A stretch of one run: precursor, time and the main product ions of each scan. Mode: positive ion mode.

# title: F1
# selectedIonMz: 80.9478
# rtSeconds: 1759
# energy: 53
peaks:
m=54.034;h=100
m=53.998;h=15
m=68.892;h=3
m=66.002;h=3
$$$$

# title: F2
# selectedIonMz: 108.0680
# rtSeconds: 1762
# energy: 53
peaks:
m=99.143;h=100
m=93.283;h=98
m=85.962;h=98
m=63.479;h=98
m=100.811;h=95
m=83.353;h=88
m=76.389;h=81
m=51.433;h=81
$$$$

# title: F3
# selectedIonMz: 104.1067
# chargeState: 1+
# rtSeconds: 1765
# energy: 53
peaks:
m=91.952;h=100
$$$$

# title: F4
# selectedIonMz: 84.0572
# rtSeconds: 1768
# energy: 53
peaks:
m=56.050;h=100
m=76.659;h=37
m=71.268;h=33
$$$$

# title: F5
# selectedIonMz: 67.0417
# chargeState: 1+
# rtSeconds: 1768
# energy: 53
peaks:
m=65.353;h=100
m=51.440;h=89
m=67.042;h=88
$$$$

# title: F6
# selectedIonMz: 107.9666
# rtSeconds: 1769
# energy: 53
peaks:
m=79.841;h=100
m=73.359;h=81
m=52.963;h=81
m=58.018;h=80
m=69.997;h=77
$$$$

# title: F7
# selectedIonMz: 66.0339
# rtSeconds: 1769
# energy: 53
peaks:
m=66.034;h=100
m=63.969;h=8
$$$$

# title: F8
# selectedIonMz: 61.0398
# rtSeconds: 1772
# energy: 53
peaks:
m=61.040;h=100
m=54.252;h=1
$$$$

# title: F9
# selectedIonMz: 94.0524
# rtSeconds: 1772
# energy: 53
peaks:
m=72.241;h=100
m=62.223;h=88
m=73.701;h=84
$$$$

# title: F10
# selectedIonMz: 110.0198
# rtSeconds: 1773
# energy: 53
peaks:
m=79.750;h=100
m=60.899;h=90
m=74.418;h=89
m=74.078;h=87
$$$$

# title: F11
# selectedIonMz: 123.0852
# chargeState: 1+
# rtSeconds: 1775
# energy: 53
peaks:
m=123.086;h=100
m=80.050;h=11
m=68.058;h=8
m=96.075;h=7
m=91.953;h=7
m=95.068;h=6
m=108.126;h=5
m=91.948;h=5
m=96.044;h=5
$$$$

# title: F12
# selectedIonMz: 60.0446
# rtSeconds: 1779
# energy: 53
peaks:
m=60.045;h=100
m=52.055;h=1
$$$$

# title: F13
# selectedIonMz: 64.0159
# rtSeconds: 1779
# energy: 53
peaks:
m=59.586;h=100
m=60.760;h=97
m=50.370;h=87
$$$$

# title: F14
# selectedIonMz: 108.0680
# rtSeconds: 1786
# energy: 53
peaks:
m=95.844;h=100
m=88.183;h=99
m=106.394;h=95
m=78.030;h=94
m=86.371;h=89
m=81.608;h=89
m=52.761;h=86
m=61.478;h=82
$$$$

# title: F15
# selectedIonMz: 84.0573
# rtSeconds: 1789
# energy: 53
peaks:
m=56.050;h=100
m=72.937;h=33
$$$$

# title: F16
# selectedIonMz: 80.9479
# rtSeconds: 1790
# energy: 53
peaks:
m=54.034;h=100
m=53.998;h=16
m=64.011;h=3
$$$$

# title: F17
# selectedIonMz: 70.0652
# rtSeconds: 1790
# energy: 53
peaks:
m=70.065;h=100
m=69.238;h=7
$$$$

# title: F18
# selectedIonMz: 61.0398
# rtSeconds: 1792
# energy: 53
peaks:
m=61.040;h=100
m=53.059;h=1
m=57.001;h=1
m=51.483;h=1
$$$$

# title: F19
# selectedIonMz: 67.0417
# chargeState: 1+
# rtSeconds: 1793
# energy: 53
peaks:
m=57.124;h=100
$$$$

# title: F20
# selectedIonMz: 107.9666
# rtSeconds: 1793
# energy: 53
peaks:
m=91.190;h=100
m=75.234;h=86
m=91.404;h=82
m=91.722;h=81
$$$$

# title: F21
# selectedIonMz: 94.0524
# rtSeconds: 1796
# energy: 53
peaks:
m=91.951;h=100
m=89.034;h=62
m=74.513;h=55
m=60.517;h=50
m=71.749;h=50
m=69.468;h=49
m=59.191;h=47
$$$$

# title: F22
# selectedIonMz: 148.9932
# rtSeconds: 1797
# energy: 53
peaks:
m=84.203;h=100
m=91.948;h=99
m=99.961;h=88
m=54.380;h=88
$$$$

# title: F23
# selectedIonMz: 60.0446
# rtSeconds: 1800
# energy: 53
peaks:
m=60.045;h=100
m=57.513;h=1
m=54.258;h=1
m=51.759;h=1
$$$$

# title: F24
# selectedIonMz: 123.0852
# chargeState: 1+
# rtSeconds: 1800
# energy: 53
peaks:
m=123.086;h=100
m=95.069;h=14
m=80.050;h=12
m=96.075;h=8
m=68.058;h=6
m=53.039;h=6
m=74.899;h=5
m=86.028;h=5
m=70.058;h=5
$$$$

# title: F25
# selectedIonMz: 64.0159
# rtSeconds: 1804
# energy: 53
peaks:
m=51.601;h=100
$$$$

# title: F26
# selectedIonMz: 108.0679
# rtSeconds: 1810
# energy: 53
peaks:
m=87.565;h=100
m=84.495;h=97
m=69.389;h=91
m=51.716;h=91
$$$$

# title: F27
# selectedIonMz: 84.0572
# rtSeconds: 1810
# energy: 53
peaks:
m=56.050;h=100
m=74.029;h=53
m=52.902;h=52
m=77.947;h=51
$$$$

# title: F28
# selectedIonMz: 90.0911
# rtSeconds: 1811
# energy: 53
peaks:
m=72.081;h=100
m=90.092;h=49
$$$$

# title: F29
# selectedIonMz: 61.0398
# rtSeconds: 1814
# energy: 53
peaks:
m=61.040;h=100
m=55.786;h=2
m=58.679;h=2
m=55.545;h=2
$$$$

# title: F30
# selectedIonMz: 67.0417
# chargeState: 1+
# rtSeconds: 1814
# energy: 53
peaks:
m=54.861;h=100
$$$$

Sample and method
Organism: Rattus norvegicus
Mass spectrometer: Thermo Q Exactive Orbitrap
Run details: health: chronic social isolation (depression model); time: 3 weeks treatment; material: serum; treatment: vehicle (saline); chromatography: HILIC; SeQuant ZIC-HILIC (150 x 2.1mm,5um)
Study: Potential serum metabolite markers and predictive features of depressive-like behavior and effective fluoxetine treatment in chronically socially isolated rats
